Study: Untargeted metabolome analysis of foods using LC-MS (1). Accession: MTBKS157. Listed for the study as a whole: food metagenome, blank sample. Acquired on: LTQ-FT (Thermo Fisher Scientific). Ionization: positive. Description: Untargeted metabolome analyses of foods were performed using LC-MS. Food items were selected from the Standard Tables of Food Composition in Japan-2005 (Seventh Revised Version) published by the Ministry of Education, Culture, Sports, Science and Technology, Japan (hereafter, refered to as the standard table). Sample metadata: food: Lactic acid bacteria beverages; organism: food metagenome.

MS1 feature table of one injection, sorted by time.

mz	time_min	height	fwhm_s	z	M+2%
366.950	8.03	1.9e5	28	2	-
407.463	8.03	1.2e5	32	2	-
407.713	8.03	9.0e4	32	-	-
367.200	8.11	1.6e5	28	-	-
326.437	8.11	1.3e5	23	2	-
265.015	9.54	1.1e5	43	-	-
613.868	9.63	9.2e4	18	-	-
564.859	9.67	1.3e5	32	-	-
605.511	9.67	9.2e4	15	3	-
1120.615	9.72	1.3e5	19	-	-
455.915	9.72	1.2e5	21	-	-
192.061	9.72	1.2e5	50	-	-
563.829	9.72	1.1e5	39	-	-
673.229	9.72	1.0e5	29	-	-
606.187	9.72	1.0e5	17	-	-
692.153	9.76	1.4e5	18	-	-
297.974	9.76	1.2e5	31	-	-
575.876	9.76	1.0e5	18	-	-
630.838	9.76	1.0e5	23	-	-
601.201	9.76	9.1e4	9	-	-
528.384	9.79	4.2e5	36	2	-
519.209	9.79	2.3e5	31	-	-
601.350	9.79	2.2e5	25	-	-
686.830	9.79	1.8e5	25	-	-
581.204	9.79	1.8e5	16	-	-
516.973	9.79	1.6e5	41	-	-
759.793	9.79	1.5e5	31	-	-
185.023	9.79	1.3e5	43	-	-
645.815	9.79	1.3e5	23	-	-
1122.350	9.79	1.1e5	28	-	-
301.949	9.79	1.0e5	41	-	-
463.404	9.82	4.5e5	38	2	-
167.013	9.82	4.4e5	39	-	-
593.360	9.82	2.3e5	36	2	-
520.394	9.82	2.0e5	36	2	-
658.345	9.82	1.9e5	29	1	-
612.645	9.82	1.7e5	32	-	-
333.447	9.82	1.7e5	36	-	-
654.165	9.82	1.6e5	13	-	-
619.192	9.82	1.3e5	23	-	-
